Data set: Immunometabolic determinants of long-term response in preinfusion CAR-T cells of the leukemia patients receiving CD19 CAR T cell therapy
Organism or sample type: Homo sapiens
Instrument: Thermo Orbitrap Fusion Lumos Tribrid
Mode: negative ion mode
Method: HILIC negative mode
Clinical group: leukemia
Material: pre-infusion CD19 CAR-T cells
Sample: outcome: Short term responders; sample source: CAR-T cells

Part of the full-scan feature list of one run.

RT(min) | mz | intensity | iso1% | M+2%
8.28 | 73.0295 | 3.2e5 | - | -
8.28 | 116.9286 | 2.4e5 | - | -
8.28 | 174.0407 | 1.3e5 | - | -
8.28 | 364.8890 | 7.4e4 | 27 | -
8.28 | 159.0775 | 5.4e4 | - | -
8.29 | 288.9088 | 2.1e5 | - | -
8.29 | 74.0247 | 1.1e5 | - | -
8.29 | 186.0385 | 9.2e4 | - | -
8.30 | 278.0003 | 2.1e5 | - | -
8.30 | 91.0302 | 1.3e5 | - | -
8.30 | 355.9777 | 6.8e4 | - | -
8.30 | 256.2362 | 5.8e4 | - | -
8.31 | 293.8909 | 3.0e5 | - | -
8.31 | 124.1219 | 2.8e5 | - | -
8.31 | 374.8943 | 2.4e5 | - | -
8.31 | 121.0295 | 2.0e5 | - | -
8.31 | 434.8611 | 1.8e5 | 27 | -
8.31 | 257.9605 | 1.5e5 | - | -
8.31 | 316.9264 | 9.4e4 | - | -
8.31 | 155.9470 | 8.9e4 | - | -
8.31 | 430.8354 | 7.8e4 | - | -
8.31 | 287.9115 | 7.2e4 | - | -
8.31 | 293.9454 | 6.6e4 | - | -
8.31 | 202.0377 | 5.4e4 | - | -
8.31 | 412.8249 | 4.9e4 | - | -
8.31 | 391.9083 | 4.7e4 | - | -
8.31 | 494.8280 | 4.4e4 | - | -
8.31 | 366.8861 | 4.0e4 | - | -
8.31 | 458.8977 | 3.2e4 | - | -
8.31 | 356.9204 | 3.0e4 | - | -
8.31 | 294.8882 | 1.9e5 | - | -
8.31 | 338.9640 | 1.1e5 | - | -
8.31 | 314.8733 | 1.0e5 | - | -
8.32 | 253.0862 | 5.1e4 | - | -
8.32 | 295.8876 | 3.1e4 | - | -
8.33 | 516.8097 | 3.5e4 | - | -
8.35 | 114.0197 | 1.4e5 | - | -
8.35 | 383.1142 | 6.0e4 | - | -
8.35 | 202.1126 | 4.0e4 | - | -
8.36 | 147.0299 | 1.6e5 | - | -
8.36 | 179.0644 | 4.5e4 | - | -
8.36 | 141.0232 | 4.3e4 | - | -
8.36 | 172.9668 | 3.5e4 | - | -
8.37 | 121.0445 | 2.9e5 | - | -
8.37 | 161.0092 | 8.8e4 | - | -
8.37 | 221.0122 | 8.1e4 | - | -
8.37 | 202.4725 | 7.8e4 | - | -
8.37 | 162.0155 | 4.3e4 | - | -
8.38 | 161.0456 | 2.8e5 | 7 | 5
8.38 | 114.0197 | 1.3e5 | - | -
8.38 | 113.0357 | 1.2e5 | - | -
8.38 | 242.0515 | 5.3e4 | - | -
8.38 | 188.0563 | 4.7e4 | - | -
8.38 | 152.9863 | 4.7e4 | - | -
8.38 | 225.0614 | 3.5e4 | - | -
8.39 | 72.9931 | 2.0e5 | - | -
8.39 | 129.0557 | 1.8e5 | - | -
8.39 | 201.6834 | 1.2e5 | - | -
8.39 | 216.0527 | 6.4e4 | - | -
8.39 | 213.0490 | 6.2e4 | - | -
8.39 | 125.0244 | 5.7e4 | - | -
8.39 | 200.0337 | 5.5e4 | - | -
8.39 | 305.0114 | 5.4e4 | - | -
8.39 | 89.8136 | 3.7e4 | - | -
8.39 | 143.0462 | 3.7e4 | - | -
8.39 | 159.0300 | 3.4e4 | - | -
8.39 | 87.0088 | 2.9e5 | - | -
8.39 | 124.1219 | 2.8e5 | - | -
8.39 | 99.0088 | 1.2e5 | - | -
8.39 | 233.9784 | 7.1e4 | - | -
8.39 | 182.0222 | 5.1e4 | - | -
8.40 | 315.9274 | 1.0e5 | - | -
8.41 | 296.0515 | 2.5e5 | 8 | -
8.41 | 308.0986 | 1.6e5 | - | -
8.41 | 159.0663 | 6.8e4 | - | -
8.41 | 433.9410 | 3.1e4 | - | -
8.42 | 465.9908 | 6.4e4 | - | -
8.42 | 295.0046 | 6.0e4 | - | -
8.42 | 140.0118 | 5.2e4 | - | -
8.42 | 134.0176 | 4.9e4 | - | -
8.43 | 388.0137 | 1.0e5 | - | -
8.43 | 156.9441 | 6.2e4 | - | -
8.43 | 152.9960 | 3.2e4 | - | -
8.44 | 174.9546 | 2.8e5 | - | -
8.44 | 377.0853 | 6.6e4 | - | -
8.44 | 314.9790 | 4.6e4 | - | -
8.44 | 255.9607 | 3.8e4 | - | -
8.44 | 212.9279 | 3.4e4 | - | -
8.44 | 436.8578 | 3.1e4 | - | -
8.45 | 336.9641 | 6.4e4 | - | -
8.45 | 214.9681 | 6.3e4 | - | -
8.45 | 171.0201 | 3.5e4 | - | -
8.45 | 221.0664 | 3.5e4 | - | -
8.46 | 101.0244 | 2.4e5 | - | -
8.46 | 115.0037 | 2.1e5 | - | -
8.46 | 116.0254 | 1.9e5 | - | -
8.46 | 91.0301 | 1.5e5 | - | -
8.47 | 209.9338 | 1.2e5 | - | -
8.47 | 282.9576 | 5.7e4 | - | -
8.47 | 250.9937 | 1.3e5 | - | -
